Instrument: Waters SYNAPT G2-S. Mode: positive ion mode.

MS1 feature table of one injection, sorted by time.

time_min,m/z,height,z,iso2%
18.23,541.717,2.4e2,-,-
18.23,255.879,2.0e2,-,-
18.29,365.108,5.2e2,-,-
18.29,397.833,3.6e2,-,-
18.29,285.877,3.1e2,-,-
18.29,354.867,2.9e2,-,-
18.29,269.910,2.8e2,-,-
18.29,313.882,2.6e2,-,-
18.29,492.773,2.0e2,-,-
18.29,267.873,1.9e2,-,-
18.29,391.809,1.9e2,-,-
18.32,370.839,4.8e2,-,-
18.32,418.778,3.4e2,-,-
18.32,336.858,2.7e2,-,-
18.32,437.813,2.5e2,-,-
18.32,459.799,2.3e2,-,-
18.32,275.886,1.8e2,-,-
18.32,461.738,1.6e2,-,-
18.32,568.759,1.1e2,-,-
18.39,430.239,5.3e2,-,-
18.39,461.768,3.2e2,-,-
18.39,375.813,3.0e2,-,-
18.39,462.776,2.7e2,-,-
18.39,507.777,1.8e2,-,-
18.39,566.886,1.4e2,-,-
18.44,314.877,4.0e2,-,-
18.44,341.841,3.3e2,-,-
18.44,469.795,3.2e2,-,-
18.44,262.864,2.8e2,-,-
18.44,269.907,2.7e2,-,-
18.44,334.828,2.6e2,-,-
18.44,363.815,2.4e2,-,-
18.44,251.899,1.8e2,-,-
18.44,293.878,1.4e2,-,-
18.50,447.812,3.9e2,-,-
18.50,135.003,3.3e2,-,-
18.50,240.886,3.2e2,-,-
18.50,391.817,2.9e2,-,-
18.50,505.801,2.7e2,-,-
18.50,554.743,2.7e2,-,-
